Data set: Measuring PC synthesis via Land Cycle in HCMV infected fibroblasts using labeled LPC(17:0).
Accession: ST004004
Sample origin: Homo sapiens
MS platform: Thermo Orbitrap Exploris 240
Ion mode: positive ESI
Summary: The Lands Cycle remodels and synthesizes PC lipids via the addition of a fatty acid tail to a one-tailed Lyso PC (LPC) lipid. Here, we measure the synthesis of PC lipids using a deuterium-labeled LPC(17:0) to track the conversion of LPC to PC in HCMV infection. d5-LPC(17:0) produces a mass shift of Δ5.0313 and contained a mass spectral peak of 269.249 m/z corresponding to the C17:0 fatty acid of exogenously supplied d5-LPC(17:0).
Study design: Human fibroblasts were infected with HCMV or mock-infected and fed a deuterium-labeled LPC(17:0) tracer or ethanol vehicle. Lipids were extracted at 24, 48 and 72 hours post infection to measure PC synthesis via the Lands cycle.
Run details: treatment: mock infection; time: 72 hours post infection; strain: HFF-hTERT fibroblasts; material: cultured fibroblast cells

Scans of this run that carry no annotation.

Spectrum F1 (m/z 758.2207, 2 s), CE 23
- 299.062 | 100
- 429.088 | 72
- 503.107 | 57
- 355.070 | 44
- 281.051 | 41
- 415.035 | 32
- 359.028 | 32
- 221.085 | 21
- 149.045 | 19
- 239.096 | 17
- 341.019 | 13
- 225.043 | 11
- 758.221 | 9
- 295.104 | 8
- 324.953 | 7
- 569.291 | 7
- 97.098 | 6
- 308.887 | 6
- 453.110 | 6
- 592.179 | 6
- 445.431 | 6

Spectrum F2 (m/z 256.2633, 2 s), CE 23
- 256.263 | 100

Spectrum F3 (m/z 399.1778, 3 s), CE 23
- 399.177 | 100
- 168.029 | 2
- 313.355 | 2
- 177.059 | 2
- 124.944 | 2
- 120.947 | 2
- 324.029 | 2
- 376.832 | 2
- 278.313 | 2
- 345.198 | 2

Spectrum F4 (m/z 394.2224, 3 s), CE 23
- 69.859 | 100
- 188.437 | 99
- 163.000 | 97
- 52.927 | 97
- 119.691 | 92
- 146.740 | 88

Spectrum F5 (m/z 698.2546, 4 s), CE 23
- 202.089 | 100
- 228.963 | 79
- 295.103 | 55
- 562.619 | 55
- 369.123 | 55
- 113.913 | 50
- 370.903 | 46

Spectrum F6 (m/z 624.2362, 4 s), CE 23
- 202.089 | 100
- 101.036 | 63
- 82.097 | 62
- 546.934 | 58
- 408.337 | 57
- 163.146 | 52
- 86.876 | 50

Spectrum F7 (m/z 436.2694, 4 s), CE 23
- 327.126 | 100
- 103.076 | 94
- 228.972 | 90
- 88.978 | 87
- 117.054 | 86
- 421.177 | 86
- 132.868 | 80

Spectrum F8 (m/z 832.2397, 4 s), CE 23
- 355.070 | 100
- 299.062 | 31
- 221.085 | 18
- 281.051 | 16
- 429.090 | 14
- 202.089 | 14
- 228.963 | 9
- 552.329 | 9
- 239.096 | 9
- 528.103 | 8
- 415.038 | 8
- 489.059 | 8
- 112.976 | 7

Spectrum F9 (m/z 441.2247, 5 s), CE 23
- 441.225 | 100
- 202.089 | 5
- 289.816 | 4
- 245.102 | 4
- 126.155 | 4
- 100.109 | 3

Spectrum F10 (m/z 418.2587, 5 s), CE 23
- 88.978 | 100
- 102.095 | 91
- 172.102 | 89
- 178.005 | 85
- 356.803 | 82
- 250.754 | 79
- 240.901 | 78
- 81.033 | 75
- 211.850 | 73

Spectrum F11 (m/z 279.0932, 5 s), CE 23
- 279.093 | 100
- 202.089 | 8
- 258.123 | 5
- 94.118 | 5
- 107.107 | 4
- 79.901 | 4

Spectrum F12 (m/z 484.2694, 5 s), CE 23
- 484.274 | 100
- 202.089 | 64
- 228.973 | 52
- 261.325 | 50
- 51.977 | 45
- 229.853 | 44
- 72.004 | 44

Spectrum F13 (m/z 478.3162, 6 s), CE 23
- 202.089 | 100
- 228.962 | 77
- 129.026 | 51
- 173.816 | 51

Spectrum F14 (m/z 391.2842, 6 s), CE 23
- 202.066 | 100
- 230.117 | 63
- 222.009 | 62
- 63.053 | 57
- 349.394 | 56
- 124.965 | 55
- 359.251 | 55
- 200.173 | 54
- 289.832 | 50

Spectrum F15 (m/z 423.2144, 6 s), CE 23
- 423.214 | 100
- 202.089 | 9
- 52.457 | 6
- 55.678 | 6
- 156.537 | 6
- 140.116 | 5
- 75.283 | 5
- 152.388 | 5
- 112.171 | 5

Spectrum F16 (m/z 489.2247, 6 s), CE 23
- 489.225 | 100
- 418.995 | 6
- 164.071 | 5
- 72.045 | 5

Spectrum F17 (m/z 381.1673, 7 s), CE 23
- 381.167 | 100
- 202.066 | 8
- 88.978 | 5
- 169.824 | 5

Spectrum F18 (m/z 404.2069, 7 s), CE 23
- 202.089 | 100
- 88.978 | 67
- 199.864 | 59
- 320.966 | 57
- 127.920 | 56
- 118.946 | 55
- 351.789 | 54
- 159.958 | 54
- 229.280 | 53

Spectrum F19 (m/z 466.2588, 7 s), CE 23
- 88.978 | 100
- 228.963 | 99
- 63.910 | 84
- 265.309 | 80
- 250.240 | 77
- 83.034 | 74
- 69.027 | 73
- 176.037 | 71

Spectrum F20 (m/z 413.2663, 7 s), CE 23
- 413.266 | 100
- 202.089 | 29
- 94.035 | 19
- 209.872 | 17
- 74.926 | 15
- 324.107 | 15
- 118.072 | 13
- 104.123 | 13

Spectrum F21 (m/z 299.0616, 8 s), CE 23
- 299.062 | 100
- 225.126 | 73
- 177.009 | 54

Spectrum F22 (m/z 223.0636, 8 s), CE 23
- 223.063 | 100
- 202.089 | 25
- 70.965 | 12

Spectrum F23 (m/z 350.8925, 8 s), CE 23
- 228.968 | 100
- 282.906 | 65
- 111.101 | 53
- 55.969 | 53
- 225.162 | 48
- 94.035 | 47
- 90.977 | 45
- 70.895 | 44
- 177.099 | 40

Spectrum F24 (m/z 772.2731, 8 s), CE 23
- 202.089 | 100
- 100.858 | 74
- 179.221 | 65
- 101.037 | 62
- 633.528 | 60
- 455.854 | 60
- 124.957 | 60
- 179.232 | 57
- 295.104 | 56
- 483.114 | 56

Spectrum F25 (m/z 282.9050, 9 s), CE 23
- 161.484 | 100
- 68.668 | 89
- 93.243 | 84
- 85.309 | 84
- 162.831 | 77
- 51.638 | 74

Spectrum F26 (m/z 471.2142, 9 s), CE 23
- 471.214 | 100
- 228.963 | 18
- 172.100 | 17
- 138.051 | 14
- 57.032 | 14
- 460.453 | 13
- 414.658 | 12
- 127.019 | 12
- 286.769 | 12

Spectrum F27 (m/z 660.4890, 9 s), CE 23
- 202.089 | 100
- 605.191 | 63
- 637.933 | 59
- 244.776 | 56
- 544.355 | 52
- 178.059 | 51

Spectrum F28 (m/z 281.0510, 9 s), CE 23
- 281.052 | 100
- 80.980 | 34

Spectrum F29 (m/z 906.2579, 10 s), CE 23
- 355.071 | 100
- 429.088 | 78
- 202.089 | 45
- 749.321 | 30
- 228.965 | 29
- 244.128 | 28
- 615.465 | 28
- 137.091 | 25
- 200.024 | 24

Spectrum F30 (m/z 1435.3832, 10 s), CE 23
- 742.694 | 100
- 340.416 | 86
- 181.055 | 75
- 496.844 | 75
- 325.196 | 71

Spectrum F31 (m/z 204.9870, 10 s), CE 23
- 204.987 | 100
- 88.978 | 23
- 76.035 | 12

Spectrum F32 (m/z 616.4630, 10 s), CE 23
- 466.340 | 100
- 233.833 | 83
- 520.425 | 82
- 271.080 | 76
- 155.197 | 76
- 152.053 | 73
- 545.989 | 73

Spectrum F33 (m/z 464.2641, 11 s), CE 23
- 228.966 | 100
- 367.904 | 97
- 199.985 | 82
- 88.978 | 79
- 448.745 | 77
- 380.231 | 76
- 169.975 | 72

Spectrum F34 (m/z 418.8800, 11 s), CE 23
- 123.988 | 100
- 72.868 | 87
- 105.770 | 80
- 181.694 | 79
- 158.211 | 79

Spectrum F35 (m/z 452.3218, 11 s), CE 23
- 228.969 | 100
- 216.819 | 54
- 363.703 | 54
- 96.933 | 53
- 80.040 | 52
- 162.995 | 49

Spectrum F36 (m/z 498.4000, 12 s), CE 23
- 296.230 | 100
- 58.079 | 98
- 85.458 | 97
- 116.833 | 90

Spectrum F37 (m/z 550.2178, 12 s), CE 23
- 202.089 | 100
- 152.090 | 67
- 428.813 | 65
- 228.217 | 63
- 541.154 | 60
- 427.035 | 60
- 91.048 | 57
- 119.021 | 53

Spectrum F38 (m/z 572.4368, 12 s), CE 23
- 202.089 | 100
- 133.086 | 86
- 217.137 | 74
- 76.059 | 62
- 207.245 | 59
- 434.855 | 57
- 196.119 | 55
- 550.894 | 55

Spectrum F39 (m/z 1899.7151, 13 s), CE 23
- 228.962 | 100
- 270.012 | 24
- 498.471 | 22
- 381.875 | 22

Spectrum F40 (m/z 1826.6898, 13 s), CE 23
- 228.968 | 100
- 202.089 | 94
- 1423.918 | 49
- 1746.179 | 49
- 724.676 | 49
- 1311.427 | 48
- 1192.289 | 47
- 155.564 | 45
- 282.147 | 44
- 166.029 | 44

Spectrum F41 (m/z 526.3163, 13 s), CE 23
- 228.965 | 100
- 261.460 | 31
- 406.041 | 27
- 212.569 | 24
- 72.839 | 23
- 75.846 | 22
- 70.602 | 22

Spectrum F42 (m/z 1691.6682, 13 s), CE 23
- 228.972 | 100
- 1216.306 | 41
- 1515.271 | 38
- 342.483 | 35
- 795.090 | 35
- 191.381 | 35
- 1367.087 | 35
- 213.082 | 34
- 225.335 | 32

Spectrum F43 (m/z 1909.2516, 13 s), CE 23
- 1644.084 | 100
- 219.335 | 96
- 1255.713 | 95
- 683.156 | 93
- 471.057 | 92
- 686.923 | 90
- 281.876 | 89
- 236.939 | 88
- 256.875 | 87
- 793.350 | 86
- 476.215 | 86
- 439.114 | 83
- 164.169 | 82
- 260.914 | 79
- 169.436 | 77
- 161.662 | 77

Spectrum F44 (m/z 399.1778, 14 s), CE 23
- 399.178 | 100
- 202.078 | 15
- 119.833 | 2
- 360.950 | 2
- 122.866 | 2
- 73.105 | 2
- 199.924 | 2

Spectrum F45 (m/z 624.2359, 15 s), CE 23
- 202.078 | 100
- 228.963 | 26
- 134.911 | 18
- 526.805 | 17
- 278.233 | 17
- 142.116 | 16
- 82.020 | 15

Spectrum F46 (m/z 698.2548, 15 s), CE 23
- 202.078 | 100
- 369.123 | 23
- 295.104 | 22
- 156.018 | 22
- 131.171 | 21
- 390.916 | 21

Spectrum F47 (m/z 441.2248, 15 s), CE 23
- 441.224 | 100
- 202.078 | 16
- 75.903 | 5
- 237.878 | 4
- 68.903 | 4
- 254.811 | 4
- 391.823 | 4
- 138.887 | 3

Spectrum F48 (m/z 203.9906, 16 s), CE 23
- 202.078 | 100
- 203.990 | 81
- 86.098 | 16
- 156.137 | 14

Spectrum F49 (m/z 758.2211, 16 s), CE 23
- 299.062 | 100
- 503.108 | 63
- 429.089 | 60
- 355.070 | 45
- 415.037 | 44
- 281.051 | 38
- 359.029 | 32
- 202.077 | 28
- 239.095 | 21
- 221.084 | 20
- 341.018 | 16
- 225.043 | 14
- 167.056 | 13
- 295.103 | 12
- 149.045 | 10
- 758.219 | 8
- 299.082 | 8
- 228.969 | 8
- 459.552 | 6
- 641.072 | 6
- 553.075 | 6
- 715.361 | 6
- 202.067 | 5

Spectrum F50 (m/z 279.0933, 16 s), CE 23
- 279.093 | 100
- 202.078 | 20
- 204.044 | 4
- 132.918 | 4
- 223.851 | 4

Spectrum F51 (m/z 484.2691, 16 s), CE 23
- 202.077 | 100
- 484.275 | 54
- 202.068 | 19
- 280.005 | 18
- 295.329 | 17
- 58.056 | 16
